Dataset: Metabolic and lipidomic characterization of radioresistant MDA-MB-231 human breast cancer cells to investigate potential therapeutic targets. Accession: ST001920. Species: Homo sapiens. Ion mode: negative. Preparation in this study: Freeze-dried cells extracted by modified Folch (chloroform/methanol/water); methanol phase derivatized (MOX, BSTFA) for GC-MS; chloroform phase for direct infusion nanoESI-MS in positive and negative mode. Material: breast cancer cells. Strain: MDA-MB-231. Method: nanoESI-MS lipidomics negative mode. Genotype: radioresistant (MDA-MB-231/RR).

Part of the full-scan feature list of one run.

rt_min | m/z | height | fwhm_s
1.03 | 759.7 | 6.8e3 | 4
1.03 | 836.6 | 3.1e3 | 7
1.03 | 577.1 | 3.1e3 | 8
1.03 | 1059.0 | 3.0e3 | 3
1.03 | 561.6 | 6.9e3 | 8
1.03 | 560.6 | 5.3e3 | 3
1.03 | 560.1 | 4.9e3 | 12
1.03 | 631.0 | 4.5e3 | 5
1.03 | 581.0 | 4.3e3 | 2
1.03 | 540.1 | 3.5e3 | 4
1.03 | 833.7 | 3.1e3 | 3
1.03 | 888.6 | 3.0e3 | 4
1.03 | 538.5 | 4.6e3 | 1
1.03 | 589.0 | 4.5e3 | 12
1.03 | 509.4 | 4.4e3 | 2
1.03 | 551.1 | 3.9e3 | 13
1.03 | 1038.4 | 3.4e3 | 7
1.03 | 805.2 | 3.3e3 | 2
1.03 | 775.3 | 3.1e3 | 3
1.04 | 595.8 | 4.9e3 | 1
1.04 | 557.9 | 4.1e3 | 4
1.04 | 593.3 | 3.9e3 | 3
1.04 | 831.2 | 3.2e3 | 1
1.04 | 1064.7 | 3.7e3 | 1
1.04 | 597.6 | 3.4e3 | 1
1.04 | 1040.9 | 2.9e3 | 2
1.04 | 609.1 | 7.4e3 | 16
1.04 | 1042.7 | 3.3e3 | 3
1.04 | 539.7 | 3.2e3 | 4
1.04 | 558.9 | 7.2e3 | 20
1.04 | 509.0 | 5.0e3 | 5
1.04 | 1069.9 | 3.3e3 | 3
1.04 | 534.7 | 6.5e3 | 1
1.04 | 567.1 | 6.0e3 | 8
1.04 | 511.1 | 4.0e3 | 11
1.04 | 749.6 | 3.7e3 | 3
1.04 | 633.9 | 3.3e3 | 5
1.05 | 566.5 | 7.5e3 | 1
1.05 | 511.1 | 5.1e3 | 10
1.05 | 748.7 | 4.3e3 | 1
1.05 | 834.3 | 4.1e3 | 7
1.05 | 809.2 | 3.9e3 | 2
1.05 | 776.5 | 3.1e3 | 2
1.05 | 538.1 | 5.3e3 | 8
1.05 | 537.8 | 4.8e3 | 4
1.05 | 594.7 | 4.5e3 | 1
1.05 | 1067.4 | 3.9e3 | 2
1.05 | 591.6 | 3.6e3 | 1
1.05 | 624.1 | 3.2e3 | 7
1.05 | 610.7 | 7.5e3 | 5
1.05 | 538.3 | 4.9e3 | 5
1.05 | 614.7 | 3.8e3 | 8
1.05 | 600.1 | 3.7e3 | 2
1.05 | 787.6 | 7.2e3 | 3
1.05 | 580.0 | 4.4e3 | 3
1.05 | 510.5 | 3.3e3 | 2
1.05 | 536.4 | 5.7e3 | 1
1.05 | 790.6 | 4.2e3 | 2
1.05 | 552.1 | 3.9e3 | 8
1.05 | 534.2 | 3.7e3 | 5
1.05 | 1062.1 | 3.3e3 | 5
1.06 | 583.8 | 7.1e3 | 8
1.06 | 818.3 | 5.9e3 | 7
1.06 | 595.8 | 4.7e3 | 2
1.06 | 632.1 | 4.5e3 | 14
1.06 | 642.0 | 4.4e3 | 11
1.06 | 539.0 | 7.4e3 | 6
1.06 | 609.7 | 7.1e3 | 7
1.06 | 583.6 | 6.1e3 | 5
1.06 | 611.5 | 5.0e3 | 2
1.06 | 550.2 | 4.2e3 | 3
1.06 | 616.8 | 4.2e3 | 2
1.06 | 549.1 | 3.5e3 | 11
1.06 | 693.6 | 3.4e3 | 2
1.06 | 638.1 | 2.9e3 | 6
1.06 | 747.6 | 7.4e3 | 4
1.06 | 539.2 | 5.8e3 | 7
1.06 | 886.7 | 5.1e3 | 1
1.06 | 605.1 | 3.0e3 | 6
1.06 | 640.3 | 2.9e3 | 5
1.07 | 887.6 | 5.4e3 | 7
1.07 | 819.5 | 3.7e3 | 3
1.07 | 634.8 | 3.0e3 | 13
1.07 | 628.0 | 3.0e3 | 7
1.07 | 641.1 | 3.0e3 | 12
1.07 | 773.7 | 2.9e3 | 5
1.07 | 749.6 | 3.4e3 | 3
1.07 | 597.2 | 5.8e3 | 4
1.07 | 558.6 | 5.6e3 | 1
1.07 | 844.3 | 3.2e3 | 3
1.07 | 567.1 | 6.7e3 | 8
1.07 | 606.9 | 6.7e3 | 2
1.07 | 592.2 | 6.0e3 | 3
1.07 | 764.5 | 3.1e3 | 9
1.08 | 582.3 | 6.3e3 | 11
1.08 | 615.6 | 5.4e3 | 1
1.08 | 865.4 | 3.1e3 | 3
1.08 | 861.6 | 2.9e3 | 8
1.08 | 599.7 | 4.9e3 | 15
1.08 | 509.1 | 4.9e3 | 6
1.08 | 806.4 | 4.1e3 | 5
1.08 | 540.1 | 3.4e3 | 5
1.08 | 634.3 | 3.3e3 | 8
1.08 | 608.3 | 7.1e3 | 3
1.08 | 607.1 | 6.5e3 | 9
1.08 | 596.4 | 4.8e3 | 1
1.08 | 831.2 | 3.9e3 | 6
1.08 | 1069.3 | 3.5e3 | 4
1.08 | 766.5 | 3.5e3 | 6
1.08 | 1061.3 | 3.1e3 | 8
1.08 | 658.1 | 2.9e3 | 5
1.08 | 806.9 | 7.0e3 | 10
1.08 | 718.6 | 6.9e3 | 3
1.08 | 590.4 | 5.0e3 | 1
1.08 | 632.6 | 4.6e3 | 24
1.08 | 750.5 | 3.8e3 | 4
1.08 | 884.5 | 3.4e3 | 1
1.08 | 1012.5 | 3.4e3 | 4
1.08 | 1054.6 | 3.0e3 | 3
1.08 | 577.9 | 7.1e3 | 5
1.08 | 550.1 | 5.4e3 | 8
1.08 | 580.0 | 4.7e3 | 3
1.08 | 560.2 | 4.6e3 | 7
1.08 | 790.7 | 4.2e3 | 2
1.08 | 1066.8 | 4.1e3 | 4
1.08 | 790.0 | 4.1e3 | 4
1.08 | 600.2 | 4.0e3 | 5
1.08 | 577.3 | 3.9e3 | 9
1.08 | 783.6 | 3.8e3 | 9
1.08 | 758.5 | 3.5e3 | 2
1.08 | 863.9 | 3.4e3 | 1
1.08 | 636.1 | 3.4e3 | 7
1.09 | 784.2 | 5.5e3 | 18
1.09 | 887.6 | 5.4e3 | 3
1.09 | 790.4 | 5.0e3 | 8
1.09 | 816.4 | 4.2e3 | 8
1.09 | 533.5 | 3.7e3 | 8
1.09 | 1014.5 | 3.6e3 | 5
1.09 | 864.5 | 3.2e3 | 4
1.09 | 510.6 | 3.1e3 | 4
1.09 | 625.2 | 3.0e3 | 1
1.09 | 568.0 | 6.2e3 | 4
1.09 | 587.9 | 6.2e3 | 14
1.09 | 640.0 | 5.3e3 | 7
1.09 | 835.5 | 5.2e3 | 3
1.09 | 745.7 | 3.3e3 | 5
1.09 | 578.0 | 7.2e3 | 9
1.09 | 579.0 | 5.6e3 | 3
1.09 | 576.1 | 5.5e3 | 8
1.09 | 835.4 | 4.5e3 | 6
1.09 | 639.5 | 3.9e3 | 10
1.09 | 626.0 | 3.9e3 | 3
1.09 | 618.2 | 3.6e3 | 3
1.09 | 593.0 | 3.3e3 | 1
1.09 | 748.2 | 3.2e3 | 2
1.09 | 575.6 | 3.0e3 | 2
1.09 | 600.9 | 2.9e3 | 4
1.09 | 536.2 | 7.1e3 | 8
1.09 | 718.6 | 6.5e3 | 2
1.09 | 576.0 | 4.8e3 | 7
1.09 | 591.2 | 4.0e3 | 8
1.09 | 567.7 | 3.2e3 | 1
1.10 | 760.7 | 7.1e3 | 4
1.10 | 561.1 | 6.8e3 | 11
1.10 | 758.0 | 5.9e3 | 7
1.10 | 590.1 | 5.7e3 | 12
1.10 | 834.3 | 4.8e3 | 5
1.10 | 552.2 | 4.4e3 | 5
1.10 | 722.4 | 4.4e3 | 2
1.10 | 861.6 | 4.0e3 | 3
1.10 | 1030.0 | 3.8e3 | 4
1.10 | 883.5 | 3.5e3 | 4
1.10 | 1086.1 | 3.3e3 | 5
1.10 | 1088.7 | 3.1e3 | 3
1.10 | 609.0 | 6.8e3 | 1
1.10 | 1063.3 | 3.8e3 | 11
1.10 | 832.0 | 3.7e3 | 5
1.10 | 1037.5 | 3.0e3 | 5
1.10 | 628.2 | 2.9e3 | 9
1.10 | 818.4 | 6.5e3 | 5
1.10 | 591.1 | 4.2e3 | 6
1.10 | 749.5 | 4.1e3 | 6
1.10 | 604.9 | 3.3e3 | 15
1.10 | 1068.5 | 3.3e3 | 6
1.10 | 598.4 | 3.2e3 | 3
1.10 | 597.6 | 5.0e3 | 22
1.10 | 632.8 | 4.6e3 | 14
1.10 | 836.5 | 3.7e3 | 3
1.10 | 1032.4 | 3.6e3 | 3
1.10 | 639.3 | 3.4e3 | 9
1.10 | 561.7 | 6.2e3 | 2
1.10 | 593.4 | 4.8e3 | 3
1.10 | 538.6 | 4.0e3 | 3
1.10 | 774.5 | 3.5e3 | 8
1.10 | 576.8 | 3.3e3 | 5
1.10 | 1036.4 | 3.3e3 | 5
1.10 | 888.5 | 3.1e3 | 4
1.10 | 816.2 | 3.0e3 | 7
1.11 | 612.7 | 5.2e3 | 3
1.11 | 578.7 | 5.0e3 | 2
1.11 | 722.6 | 4.0e3 | 3
1.11 | 831.4 | 4.0e3 | 3
1.11 | 656.0 | 3.4e3 | 3
1.11 | 1014.2 | 3.3e3 | 4
1.11 | 748.6 | 5.5e3 | 3
1.11 | 1062.6 | 4.0e3 | 11
1.11 | 633.3 | 3.9e3 | 3
1.11 | 750.5 | 3.8e3 | 6
1.11 | 569.2 | 3.5e3 | 8
1.11 | 844.3 | 3.3e3 | 8
1.11 | 1040.3 | 3.3e3 | 4
1.11 | 805.1 | 3.2e3 | 3
1.11 | 1012.5 | 3.1e3 | 3
1.11 | 643.0 | 3.1e3 | 6
1.11 | 533.1 | 3.1e3 | 9
1.11 | 1078.9 | 3.0e3 | 3
1.11 | 654.2 | 2.9e3 | 2
1.11 | 785.2 | 7.1e3 | 1
1.11 | 808.7 | 6.4e3 | 4
1.11 | 1068.1 | 5.0e3 | 13
1.11 | 630.9 | 4.4e3 | 8
1.11 | 716.5 | 3.6e3 | 15
1.11 | 1040.7 | 4.2e3 | 4
1.11 | 569.0 | 3.1e3 | 4
1.11 | 536.2 | 6.2e3 | 4
1.11 | 626.2 | 4.4e3 | 9
1.11 | 861.6 | 4.3e3 | 6
1.11 | 1042.7 | 3.8e3 | 3
1.11 | 600.5 | 3.2e3 | 3
1.11 | 644.2 | 3.0e3 | 6
1.12 | 577.6 | 5.6e3 | 4
1.12 | 790.3 | 5.4e3 | 5
1.12 | 576.4 | 3.7e3 | 3
1.12 | 1059.0 | 3.6e3 | 5
1.12 | 1029.6 | 3.5e3 | 2
1.12 | 641.8 | 3.4e3 | 4
1.12 | 804.4 | 3.3e3 | 3
1.12 | 599.3 | 3.2e3 | 2
1.12 | 641.3 | 3.0e3 | 4
1.12 | 575.2 | 2.9e3 | 4
1.12 | 601.0 | 2.9e3 | 5
1.12 | 1085.2 | 2.9e3 | 8
1.12 | 557.2 | 4.7e3 | 5
1.12 | 832.3 | 4.4e3 | 10
1.12 | 810.4 | 3.9e3 | 8
1.12 | 721.7 | 3.3e3 | 7
1.12 | 637.0 | 3.3e3 | 4
1.12 | 552.5 | 3.1e3 | 2
1.12 | 534.4 | 4.7e3 | 6
1.12 | 556.6 | 4.2e3 | 4
1.12 | 639.9 | 4.2e3 | 9
1.12 | 1061.0 | 3.1e3 | 8
1.12 | 775.7 | 3.1e3 | 2
1.12 | 761.6 | 5.4e3 | 3
1.12 | 835.4 | 4.8e3 | 7
1.12 | 591.7 | 3.7e3 | 2
1.12 | 791.4 | 3.0e3 | 6
1.12 | 1013.4 | 2.9e3 | 5
1.13 | 784.0 | 5.5e3 | 14
1.13 | 1066.7 | 4.9e3 | 17
1.13 | 590.4 | 4.5e3 | 2
1.13 | 509.1 | 4.0e3 | 6
1.13 | 618.0 | 4.0e3 | 14
1.13 | 589.9 | 3.9e3 | 2
1.13 | 605.8 | 3.3e3 | 3
1.13 | 605.2 | 3.2e3 | 13
1.13 | 593.7 | 7.4e3 | 2
1.13 | 886.6 | 7.1e3 | 6
1.13 | 615.5 | 6.4e3 | 3
1.13 | 785.1 | 6.3e3 | 2
1.13 | 748.6 | 5.2e3 | 5
1.13 | 607.5 | 4.4e3 | 3
1.13 | 557.8 | 4.1e3 | 10
1.13 | 1062.5 | 4.1e3 | 10
1.13 | 766.5 | 3.6e3 | 5
1.13 | 637.8 | 3.1e3 | 12
1.13 | 592.0 | 5.9e3 | 5
1.13 | 722.5 | 4.0e3 | 5
1.13 | 1088.3 | 3.2e3 | 12
1.13 | 561.6 | 7.4e3 | 9
1.13 | 552.1 | 4.8e3 | 8
1.13 | 819.3 | 4.4e3 | 4
1.13 | 577.3 | 3.4e3 | 2
1.13 | 718.6 | 6.8e3 | 3
1.13 | 611.3 | 6.1e3 | 3
1.13 | 595.6 | 5.3e3 | 4
1.13 | 538.3 | 5.0e3 | 6
1.13 | 600.0 | 4.2e3 | 4
1.13 | 533.9 | 3.9e3 | 4
1.13 | 633.8 | 3.4e3 | 9
1.13 | 1069.4 | 3.3e3 | 17
1.13 | 1086.4 | 3.2e3 | 1
1.13 | 1038.2 | 3.1e3 | 3
1.13 | 642.4 | 2.9e3 | 4
1.14 | 886.3 | 4.5e3 | 2
1.14 | 833.4 | 4.0e3 | 15
1.14 | 1064.4 | 3.8e3 | 12
1.14 | 1014.5 | 3.2e3 | 8
1.14 | 625.9 | 3.1e3 | 2
1.14 | 1038.5 | 3.0e3 | 5
1.14 | 830.2 | 3.0e3 | 2
1.14 | 1088.8 | 3.0e3 | 2
1.14 | 746.5 | 2.9e3 | 9
1.14 | 550.1 | 4.6e3 | 3
1.14 | 1067.5 | 4.6e3 | 9
1.14 | 623.7 | 3.7e3 | 18
1.14 | 746.5 | 3.2e3 | 11
1.14 | 630.4 | 4.8e3 | 6
1.14 | 721.5 | 4.0e3 | 8
1.14 | 634.3 | 3.9e3 | 4
1.14 | 635.0 | 3.5e3 | 8
1.14 | 835.0 | 3.1e3 | 2
1.14 | 809.5 | 5.7e3 | 6
1.14 | 819.4 | 4.2e3 | 7
1.14 | 1041.7 | 3.5e3 | 3
1.14 | 773.5 | 3.0e3 | 8
1.14 | 622.1 | 3.0e3 | 5
1.14 | 535.8 | 6.5e3 | 5
1.14 | 616.7 | 6.3e3 | 2
1.14 | 775.5 | 4.6e3 | 3
1.14 | 606.0 | 4.5e3 | 7
1.14 | 761.7 | 4.4e3 | 3
1.14 | 557.5 | 4.0e3 | 8
1.14 | 861.5 | 3.9e3 | 3
1.14 | 804.3 | 3.1e3 | 1
1.14 | 1053.4 | 3.0e3 | 2
1.14 | 1069.9 | 3.0e3 | 6
1.15 | 747.9 | 4.5e3 | 1
1.15 | 599.1 | 4.4e3 | 9
1.15 | 831.5 | 4.1e3 | 12
1.15 | 618.3 | 3.7e3 | 4
1.15 | 592.2 | 6.6e3 | 8
1.15 | 538.8 | 4.8e3 | 1
1.15 | 597.6 | 4.3e3 | 7
1.15 | 888.6 | 4.1e3 | 4
1.15 | 568.5 | 4.1e3 | 2
1.15 | 600.4 | 3.9e3 | 1
1.15 | 633.1 | 3.8e3 | 1
1.15 | 1042.5 | 3.5e3 | 5
1.15 | 509.3 | 3.3e3 | 2
1.15 | 507.1 | 3.2e3 | 4
1.15 | 838.5 | 3.1e3 | 4
1.15 | 873.5 | 3.0e3 | 1
1.15 | 863.6 | 6.0e3 | 4
1.15 | 784.1 | 4.9e3 | 6
1.15 | 835.7 | 4.8e3 | 3
1.15 | 757.7 | 4.1e3 | 3
1.15 | 862.5 | 2.9e3 | 4
1.15 | 747.7 | 7.1e3 | 2
1.15 | 775.2 | 3.0e3 | 2
1.16 | 1040.9 | 3.8e3 | 7
1.16 | 656.2 | 3.0e3 | 1
1.16 | 559.1 | 7.2e3 | 7
1.16 | 539.6 | 3.4e3 | 3
1.16 | 1058.5 | 3.0e3 | 3
1.16 | 642.4 | 2.9e3 | 1
1.16 | 818.4 | 5.8e3 | 2
1.16 | 550.1 | 4.6e3 | 3
1.16 | 511.0 | 4.4e3 | 8
1.16 | 1063.6 | 3.6e3 | 7
1.16 | 640.9 | 3.4e3 | 21
1.16 | 643.3 | 3.2e3 | 1
1.16 | 658.1 | 2.9e3 | 12
1.16 | 618.4 | 2.9e3 | 1
1.16 | 718.6 | 7.2e3 | 5
1.16 | 595.2 | 6.4e3 | 11
1.16 | 557.0 | 5.6e3 | 3
1.16 | 593.1 | 4.3e3 | 5
1.16 | 830.9 | 3.3e3 | 13
1.16 | 1070.8 | 2.9e3 | 3
1.17 | 617.0 | 6.1e3 | 8
1.17 | 614.4 | 4.5e3 | 1
1.17 | 599.7 | 4.2e3 | 7
1.17 | 764.5 | 3.3e3 | 4
1.17 | 883.6 | 3.3e3 | 3
1.17 | 846.3 | 3.1e3 | 3
1.17 | 791.3 | 3.0e3 | 5
1.17 | 606.9 | 7.2e3 | 8
1.17 | 551.1 | 4.8e3 | 5
1.17 | 630.8 | 4.4e3 | 9
1.17 | 1061.1 | 4.4e3 | 12
1.17 | 774.5 | 4.0e3 | 5
1.17 | 864.5 | 3.9e3 | 7
1.17 | 749.6 | 3.8e3 | 9
1.17 | 630.5 | 3.7e3 | 4
1.17 | 648.4 | 3.3e3 | 5
1.17 | 1084.9 | 3.2e3 | 2
1.17 | 576.0 | 6.6e3 | 4
1.17 | 560.3 | 4.9e3 | 5
1.17 | 626.1 | 3.4e3 | 4
1.17 | 763.4 | 3.3e3 | 9
1.17 | 538.9 | 6.0e3 | 9
1.17 | 588.2 | 5.3e3 | 5
1.17 | 559.9 | 4.5e3 | 4
1.17 | 633.6 | 3.2e3 | 6
1.17 | 534.7 | 7.0e3 | 4
1.17 | 580.2 | 5.4e3 | 18
1.17 | 1086.5 | 3.3e3 | 9
1.18 | 550.0 | 4.2e3 | 6
1.18 | 836.7 | 3.9e3 | 2
